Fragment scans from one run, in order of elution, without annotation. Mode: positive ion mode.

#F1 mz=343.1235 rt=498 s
strong (>30%): 325.2180 282.3478 255.2997 240.2959 209.1476
medium (5-30%): 283.1498 279.1916 261.1218 227.0486 225.1659 213.1429 211.9611 211.1744 181.1647

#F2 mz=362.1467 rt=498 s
strong (>30%): 344.2625 328.3805 320.8014 264.3276 225.0393 214.2000 204.2622 113.1215
medium (5-30%): 329.1621 313.0408 153.0003 140.0789 99.0770 93.0474

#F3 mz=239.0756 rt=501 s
strong (>30%): 221.1163 133.0280 89.1217
medium (5-30%): 203.0847 195.2178 193.1634 181.1236 179.0290 177.2136 164.9337 164.1610 151.0670 141.9253 139.1086

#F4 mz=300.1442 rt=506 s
strong (>30%): 283.1599 282.1974
medium (5-30%): 270.1160 264.2842 242.1260 240.2192 208.8862 205.1984 183.0565 175.1959 168.0576 166.9516 137.9443
weak (<5%): 106.0515

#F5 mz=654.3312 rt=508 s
strong (>30%): 569.3568 328.8336
medium (5-30%): 620.9290 598.2715 586.1092 581.2405 523.1878 519.4713 420.8996 313.1917 306.8503 295.0982 184.0730 117.1399

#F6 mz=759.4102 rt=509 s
strong (>30%): 701.3575 401.2086
medium (5-30%): 371.1974 245.0938 241.0625 184.0731
weak (<5%): 703.3980 661.4379 301.1566

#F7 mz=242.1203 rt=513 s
strong (>30%): 225.0562 224.0927 182.0560
medium (5-30%): 242.1199 223.1385 206.0862 200.1176 199.0868 198.0529 196.0206 186.1307 184.0866 183.2341 178.0680

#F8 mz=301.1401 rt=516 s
strong (>30%): 301.1431
weak (<5%): 240.2323

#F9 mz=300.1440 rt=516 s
strong (>30%): 283.1847
medium (5-30%): 282.3267 272.2690 267.2349 257.3253 254.0404 240.1727 237.1486 235.1698 225.0515 194.1989 184.1227 168.1588 127.0671

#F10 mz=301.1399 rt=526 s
strong (>30%): 301.1434
weak (<5%): 240.2328

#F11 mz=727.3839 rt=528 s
strong (>30%): 709.2957 669.3264
medium (5-30%): 686.4071 671.2929 668.7205 667.4321 657.4935 597.4696 543.3251 483.5618 437.2665 415.0511 209.2263 184.0839

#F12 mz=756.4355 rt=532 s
strong (>30%): 669.2233
medium (5-30%): 739.5556 738.3615 737.6004 713.3160 698.3488 697.3895 671.2715 613.2951 538.2777
weak (<5%): 747.3548 720.4189 696.3154 658.3705

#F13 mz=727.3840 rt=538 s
strong (>30%): 669.2678
medium (5-30%): 710.4568 709.3289 708.6324 691.4500 683.4147 667.3230 661.5320 642.3057 611.2308 547.1675 482.8056 465.4448 327.2072

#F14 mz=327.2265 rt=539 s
strong (>30%): 309.1885 285.2415 267.3074 251.0609 197.0840
medium (5-30%): 309.9406 299.2787 271.1616 253.1459 239.1421 211.0644 199.2345 176.9521 132.9810

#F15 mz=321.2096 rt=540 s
strong (>30%): 303.2768
medium (5-30%): 304.1019 285.2826 279.2434 275.2890 263.3249 261.2008 232.9077 219.2300 205.2170 179.2326 177.1043 147.1695 123.0796

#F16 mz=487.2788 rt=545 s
strong (>30%): 487.2723 341.2923 146.9111
medium (5-30%): 443.2418 363.3073
weak (<5%): 469.4484

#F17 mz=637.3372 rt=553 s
strong (>30%): 637.3431 581.2880 353.1881
medium (5-30%): 525.2267 525.1630 393.0868 297.1254 241.0629 165.0313
weak (<5%): 337.0245 239.0836 229.0991

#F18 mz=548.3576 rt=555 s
strong (>30%): 489.1862
medium (5-30%): 548.3508 531.3484 530.4437 488.2259
weak (<5%): 539.7114 529.4021 513.3030 490.3424 463.1756 459.0662

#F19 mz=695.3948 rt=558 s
strong (>30%): 695.3959 637.3415 581.2788
medium (5-30%): 353.1879 184.0730
weak (<5%): 676.3718 658.3633 575.4240 568.2216 525.2277 327.2252 288.9129 281.9656 231.9597

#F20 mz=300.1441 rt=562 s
strong (>30%): 283.2217 282.1029 212.2659
medium (5-30%): 271.9619 265.2461 264.0475 259.0025 242.2401 240.2403 237.0065 211.1868 188.1593 159.9462 156.0731

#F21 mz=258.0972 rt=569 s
strong (>30%): 241.1810 240.1210
medium (5-30%): 239.1104 216.1018 213.1075 198.0515 197.1741 186.9696 180.1070 168.0698 166.0444 156.0663 154.0676 143.0347

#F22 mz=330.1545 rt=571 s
strong (>30%): 313.2482 268.2097 207.0549
medium (5-30%): 312.3036 295.1361 272.1079 270.1778 269.3213 256.0786 186.1757 145.0132
weak (<5%): 267.1753 258.1779 152.9791

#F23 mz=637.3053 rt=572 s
strong (>30%): 581.1995 393.0328
medium (5-30%): 525.1283 469.0315 412.9925 336.9685
weak (<5%): 449.1014 371.0973 363.1492 307.0667

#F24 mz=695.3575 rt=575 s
strong (>30%): 695.3552 637.2888
medium (5-30%): 678.3531 677.5222 676.6533 649.5287 647.3734 639.4262 619.4002 610.1671 597.3324 575.4006 565.0765 184.0574

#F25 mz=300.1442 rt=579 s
strong (>30%): 283.2500 282.1418
medium (5-30%): 281.2673 280.0012 271.2669 265.1783 254.1203 152.0560 127.8427 113.0303 100.0917 95.1019 84.0671
weak (<5%): 223.0820

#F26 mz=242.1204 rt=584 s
strong (>30%): 225.1325 224.1469
medium (5-30%): 206.1099 200.1117 196.1687 189.0873 181.9634 123.0691
weak (<5%): 185.2270 184.1116 162.1137 155.1584 138.8446 125.0672

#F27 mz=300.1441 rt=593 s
strong (>30%): 283.2038
medium (5-30%): 282.1955 281.3388 258.1400 226.0575 83.9711
weak (<5%): 284.2120 264.3165 255.2451 240.1050 234.2533 178.1808 153.0907 128.8392

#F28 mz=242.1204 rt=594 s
strong (>30%): 225.1542 224.0406 182.1836
medium (5-30%): 233.1884 200.0560 195.1930 183.1469 178.9887 172.1852 171.2048 156.1504 142.0811 130.1158 113.8838

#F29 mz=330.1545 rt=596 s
strong (>30%): 207.0729
medium (5-30%): 330.1512 313.2171 312.1979 272.1904 270.0350 269.2235 186.0326
weak (<5%): 267.1992 259.1255 258.0826 256.1658 254.0986 205.8848

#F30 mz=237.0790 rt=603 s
strong (>30%): 219.1429
medium (5-30%): 205.0779 201.1763 195.2448 179.1366 171.2038 165.1361 151.1047 138.9931 122.9860 121.0291 111.0757 104.1062
weak (<5%): 135.0027

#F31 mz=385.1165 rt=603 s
strong (>30%): 163.0605
medium (5-30%): 299.0617 281.0512 237.0793 181.0711 149.0449
weak (<5%): 385.1170 297.0460 147.0657 146.0926

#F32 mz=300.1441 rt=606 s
strong (>30%): 300.1444 283.1602 282.2529
medium (5-30%): 271.9679 268.2198 264.0622 240.1224 226.0273 222.2165 195.9577 190.1910 112.9624 110.0111 106.0308

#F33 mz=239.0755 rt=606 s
strong (>30%): 221.0842
medium (5-30%): 221.8985 211.1283 207.1818 203.2448 197.1272 180.9691 178.8418 177.0107 139.1338 133.0248 122.9629 109.1189 89.0460

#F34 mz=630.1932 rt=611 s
strong (>30%): 510.2906 449.2362
medium (5-30%): 589.7928 540.5986 461.4174 441.2818 311.1449 217.9531 137.1676 120.0737 105.1361 91.8582

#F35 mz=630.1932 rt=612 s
strong (>30%): 613.4528 612.4517 611.5074 595.1525 570.3366 545.2233 510.2733 223.0605
medium (5-30%): 598.4570 571.3995 446.9966 373.1818 371.1345 351.2742

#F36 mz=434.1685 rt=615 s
strong (>30%): 417.1971 416.3603 415.3343 385.0969
medium (5-30%): 323.0079 237.0195
weak (<5%): 405.4924 399.2888 393.1726 389.1263 387.4130 374.2813 316.8707 191.2380

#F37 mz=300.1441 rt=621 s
strong (>30%): 283.1410 282.2635
medium (5-30%): 272.2902 258.1601 255.3132 241.9128 168.0854 158.9223 83.1040
weak (<5%): 283.9556 254.1924 241.0821 238.2828 137.1480

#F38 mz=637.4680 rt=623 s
strong (>30%): 628.9633 581.2018
medium (5-30%): 619.4390 585.0307 502.8845 399.8338 377.7216 355.9683
weak (<5%): 620.3810 606.8472 525.1740 494.4972 385.2990 341.3984

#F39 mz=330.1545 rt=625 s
strong (>30%): 313.1031 207.0983
medium (5-30%): 312.1977 272.2278 271.1260 270.1380 269.2718 268.2117 256.2008 197.1439 187.1030 186.0664
weak (<5%): 311.2593 135.1166

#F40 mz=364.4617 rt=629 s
strong (>30%): 347.1906 346.3220
medium (5-30%): 320.1203 318.3377 308.1999 307.2840 304.1702 303.1951 302.0474 292.2275 290.2569 277.3039 177.0362 123.0675

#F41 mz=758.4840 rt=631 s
strong (>30%): 699.4211 575.4279 184.0735
medium (5-30%): 758.4951 702.3948
weak (<5%): 699.9103 415.0326 359.0279 357.1459 341.0179 299.0593 281.0538 146.9824

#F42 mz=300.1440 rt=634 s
strong (>30%): 283.1450 282.2705 223.1833
medium (5-30%): 271.2213 257.8368 245.1850 241.8902 215.1417 188.0804 181.0598 173.1009 167.9755 165.1381 153.0007

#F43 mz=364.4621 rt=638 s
strong (>30%): 347.2309 346.1377 309.1589
medium (5-30%): 333.2340 329.1999 307.1030 305.1077 304.1611 303.2596 302.2038 238.1878 235.1501 222.2573 193.0084

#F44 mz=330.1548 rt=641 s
strong (>30%): 330.1558
medium (5-30%): 186.0583 145.1045
weak (<5%): 258.0982

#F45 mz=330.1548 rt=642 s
strong (>30%): 312.1952 268.1441 207.1235 186.0997
medium (5-30%): 313.0669 311.1358 272.0588 270.1980 269.2265 258.0775 256.1283 183.0614 145.0675 136.9598

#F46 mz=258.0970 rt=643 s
strong (>30%): 241.0209 240.0905 239.2784
medium (5-30%): 223.1214 216.1286 215.1046 213.9886 213.1304 212.0605 198.0385 180.9907 171.1032 167.9993 110.9672

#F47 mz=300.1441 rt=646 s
strong (>30%): 283.1888 282.1873 258.8291 240.1387
medium (5-30%): 250.1718 244.0924 241.2086 213.1755 212.0901 204.2107 171.0372 120.9656 114.0223 96.0598

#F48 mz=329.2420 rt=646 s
strong (>30%): 312.3372 311.2706
medium (5-30%): 310.3422 268.3324 255.1680 253.0829 197.1612 185.9943
weak (<5%): 283.3345 237.1143 183.1681 137.0831 122.9654 97.0675

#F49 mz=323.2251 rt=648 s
strong (>30%): 305.1293
medium (5-30%): 306.0096 287.2494 277.2859 265.2337 263.2095 262.2737 235.1299 209.1299 179.1007 137.1233 123.0757 121.0360
weak (<5%): 280.9987

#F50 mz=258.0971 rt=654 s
strong (>30%): 241.0467 239.9189
medium (5-30%): 226.2613 216.2413 212.2107 201.0411 199.8634 199.2013 196.0470 186.0826 161.0383 115.0640
weak (<5%): 197.2400 158.9568

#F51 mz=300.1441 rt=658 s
strong (>30%): 283.1793 282.0786
medium (5-30%): 272.1817 264.0299 258.2677 254.2836 240.2042 238.1503 226.1684 223.2509 212.0696 160.1019 136.9175 126.9086

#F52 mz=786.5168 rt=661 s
strong (>30%): 769.4799 768.5933 702.0814 701.2769 656.4781 568.3334 350.1655
medium (5-30%): 767.5202 754.5489 728.5209 727.6389 704.4342 479.4972 183.9996

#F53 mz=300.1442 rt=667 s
strong (>30%): 283.1862 282.0716
medium (5-30%): 265.2985 245.9562 240.2506 226.2855 214.9474 212.2047 210.1045 191.1968 189.1914 186.1380 173.0981
weak (<5%): 198.1064

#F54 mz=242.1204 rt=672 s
strong (>30%): 225.0905 224.1021 182.1092
medium (5-30%): 201.0209 199.9173 196.1753 184.9703 177.1606 164.1645 142.0685 127.0755 124.0635 82.0530 74.0264

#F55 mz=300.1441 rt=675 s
strong (>30%): 283.1577 282.2132
medium (5-30%): 272.1024 267.2537 265.2462 253.1634 242.1999 240.2238 236.1633 222.2688 199.1850 146.9378 142.1035 137.9277

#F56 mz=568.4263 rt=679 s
strong (>30%): 476.2714 338.1808
medium (5-30%): 550.3417 475.6541 430.2245
weak (<5%): 458.2029 429.2249 337.3684 209.0339 197.0294 144.9711

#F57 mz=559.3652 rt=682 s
strong (>30%): 541.4327 523.4194 503.2634
medium (5-30%): 540.4307 499.1531 475.4010 461.4150 447.3210 425.3299 417.3883 403.3572 375.3447 333.2603 291.2775

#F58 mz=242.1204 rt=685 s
strong (>30%): 225.1210 224.1218 182.1588
medium (5-30%): 214.0852 204.9756 200.8891 199.1002 196.1349 184.2060 182.9515 171.9601 169.1391 165.0536 121.0698

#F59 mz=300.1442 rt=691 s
strong (>30%): 283.2484
medium (5-30%): 277.0205 264.3106 254.0220 245.1679 243.2089 241.7488 240.1826 224.2393 200.2088 168.1778 130.1336 121.1102 114.0492

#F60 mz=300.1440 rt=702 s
strong (>30%): 283.3346 282.1559
medium (5-30%): 258.1969 242.2630 240.1691 218.2785 195.0572 168.0186 166.1856 144.1704
weak (<5%): 269.8123 258.9873 115.0590 109.1144

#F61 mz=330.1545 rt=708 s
strong (>30%): 313.2395 207.1145
medium (5-30%): 312.2398 295.1705 285.1772 272.1081 270.2828 268.2778 256.2585 255.1787 186.0698
weak (<5%): 271.2090 169.1939 155.1830

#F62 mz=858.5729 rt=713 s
strong (>30%): 802.4162
medium (5-30%): 840.4860 830.5414 801.5825 800.4333 799.4883 784.8552 773.8474 773.0599 761.2631 746.3951 523.3087 522.5958 184.1601

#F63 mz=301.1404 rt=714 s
strong (>30%): 301.1431
weak (<5%): 240.2328 205.1954 189.1644 175.1480 161.1325 149.1322 147.1169 135.1169 133.1010 121.1015 119.0856

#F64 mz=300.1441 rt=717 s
strong (>30%): 283.1700 282.3201 254.1729
medium (5-30%): 265.2712 241.1571 240.2213 237.2277 230.2672 204.1235 183.1704 170.0494 152.1195 122.9151 105.9446

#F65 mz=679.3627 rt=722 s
strong (>30%): 662.4879 661.7042 621.4907 619.4595 594.3771 519.4380 357.3686
medium (5-30%): 623.7914 579.5605 565.3337 475.5550 447.5238 384.2910 383.3179

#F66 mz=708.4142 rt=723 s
strong (>30%): 621.2093
medium (5-30%): 691.4364 690.4073 689.7572 663.8765 624.7183 623.3665 622.4060 619.8010 572.0686 184.0898
weak (<5%): 649.4161 648.3495 549.0555

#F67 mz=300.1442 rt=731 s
strong (>30%): 283.2174 282.1781
medium (5-30%): 268.2845 265.2021 264.2041 254.1440 241.1555 239.9904 226.1231 195.1064 194.1337 168.0517 128.8373 114.0268

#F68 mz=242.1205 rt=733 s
strong (>30%): 224.1838 182.0572
medium (5-30%): 233.7506 225.1687 207.0431 204.8893 200.0618 196.1666 183.1094 169.1855 157.0735 142.0147 140.1748 126.0660

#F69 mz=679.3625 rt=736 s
strong (>30%): 662.4637 661.4395 623.5274
medium (5-30%): 660.5168 659.2287 644.5095 621.5286 620.7764 619.4691 605.4394 597.2913 594.2715 395.3200 183.8977

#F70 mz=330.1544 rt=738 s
strong (>30%): 207.0667
medium (5-30%): 313.2311 312.2353 295.1986 272.1577 268.3320 258.2005 245.0665 185.8846 145.1150
weak (<5%): 288.1672 242.0587 188.0297 181.1429

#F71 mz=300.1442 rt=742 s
strong (>30%): 283.1414 282.1884 244.1539 218.0231
medium (5-30%): 266.1405 265.2075 254.0728 240.7818 239.9760 239.1906 236.1274 219.2732 154.1123 71.9379

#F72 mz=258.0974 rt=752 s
strong (>30%): 241.0997 240.1964
medium (5-30%): 238.9885 223.0058 217.1796 201.1920 199.0683 198.1433 186.0664 182.0700
weak (<5%): 213.2180 158.1677 155.1883 81.0115

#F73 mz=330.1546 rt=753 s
strong (>30%): 207.0674
medium (5-30%): 313.1929 312.3438 311.2437 272.2820 270.1432 269.2339 268.2614 258.0922 187.0158 186.1439 145.1237 124.1100
weak (<5%): 284.2411

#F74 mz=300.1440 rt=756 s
strong (>30%): 283.2507 270.1492
medium (5-30%): 245.0045 241.0168 232.9260 212.1619 210.1065 202.0353 198.9212 195.1491 173.0854 112.0239 106.0804 99.0708

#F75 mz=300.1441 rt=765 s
strong (>30%): 283.2247 282.2591
medium (5-30%): 257.0498 225.1145 223.1678 195.0761 190.1705 187.0866 168.1737 159.0618 157.0958 113.9524
weak (<5%): 259.2697 233.9625

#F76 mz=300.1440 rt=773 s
strong (>30%): 283.1101 282.3091
medium (5-30%): 272.2994 265.1591 242.1461 240.8409 240.1353 239.1917 215.9805 215.0114 212.1069 183.2243 168.0321 127.1357

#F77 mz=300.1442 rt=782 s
strong (>30%): 283.1961 282.2829
medium (5-30%): 283.8987 265.2514 258.2044 244.2581 241.2830 239.1862 221.9610 200.1668 168.0279 140.1038 111.0580 97.0999

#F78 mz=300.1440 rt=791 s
strong (>30%): 283.1589 282.3307
medium (5-30%): 271.2956 266.1777 265.2680 254.1962 240.2466 239.0639 233.9146 225.1952 222.1527 164.9540 158.9887 74.0353

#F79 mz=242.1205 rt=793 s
strong (>30%): 225.1641 224.2013 200.1589 182.0967
medium (5-30%): 199.0278 198.1116 183.1031 180.9279 172.0711 169.1619 163.8342 157.0903 128.1588 81.0380

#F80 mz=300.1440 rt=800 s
strong (>30%): 283.1778 282.1633
medium (5-30%): 290.0480 270.1245 265.3138 264.1780 254.1093 240.9891 230.1824 214.9968 202.1958 168.0692 167.0054
weak (<5%): 185.9774

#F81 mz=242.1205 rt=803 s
strong (>30%): 224.0353 182.1833
medium (5-30%): 225.1835 214.1351 200.1704 184.1308 183.0359 180.2013 170.0466 169.1826 168.0890 161.9469 157.8629 140.1458

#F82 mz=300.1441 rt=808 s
strong (>30%): 283.2195 240.2674
medium (5-30%): 282.0380 273.3392 254.3046 246.9376 231.1204 223.2165 219.0064 205.0825 195.2431 178.9281 159.0604 109.0747

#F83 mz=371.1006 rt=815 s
strong (>30%): 355.0702 285.0099 266.9992
medium (5-30%): 299.0616 281.0515 149.0450
weak (<5%): 339.0393 268.9786 91.0572

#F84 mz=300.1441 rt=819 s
strong (>30%): 283.2587 282.2474
medium (5-30%): 272.8685 268.3121 266.2727 265.2927 258.9786 258.1811 254.2569 239.7372 223.0174 211.1940 209.1861 195.2032

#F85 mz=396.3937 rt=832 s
strong (>30%): 379.2142 378.3217 376.3328 360.2944 354.2140 336.9795 312.1012 298.1394 284.1793 273.1304 256.0938 242.0990 209.0042 185.9518

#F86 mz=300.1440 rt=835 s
strong (>30%): 283.1922 282.2744 168.1435 156.0239
medium (5-30%): 265.2659 258.1572 254.2158 241.1024 240.0296 237.9243 211.1265 204.1283 170.1009 140.9551

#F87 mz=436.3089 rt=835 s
strong (>30%): 436.3100 376.2886
medium (5-30%): 394.2995
weak (<5%): 98.9752

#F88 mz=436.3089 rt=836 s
strong (>30%): 376.2626
medium (5-30%): 377.2678
weak (<5%): 419.3395 418.3010 394.2066

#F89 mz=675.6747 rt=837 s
strong (>30%): 185.0768 184.0732
medium (5-30%): 338.3412 186.0775
weak (<5%): 321.3150 303.3044

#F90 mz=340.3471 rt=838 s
strong (>30%): 323.2561 305.2542
medium (5-30%): 322.2609
weak (<5%): 304.3092 303.2263 284.1955 270.1980 269.2505 256.2024 242.1796 241.0743 227.1545 213.2666 185.1305

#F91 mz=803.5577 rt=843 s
strong (>30%): 220.1257 219.1301
medium (5-30%): 786.4581 785.6550 730.3734 221.1768 203.0980
weak (<5%): 784.7446 729.5377 562.2510 561.1805 204.0869

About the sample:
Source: Homo sapiens
Instrument: LTQ Velos ETD
Study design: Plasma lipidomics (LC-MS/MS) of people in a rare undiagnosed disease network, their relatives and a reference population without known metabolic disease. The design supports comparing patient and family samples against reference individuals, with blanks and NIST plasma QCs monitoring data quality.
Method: LC-MS/MS lipidomics positive mode
Material: blood plasma
Clinical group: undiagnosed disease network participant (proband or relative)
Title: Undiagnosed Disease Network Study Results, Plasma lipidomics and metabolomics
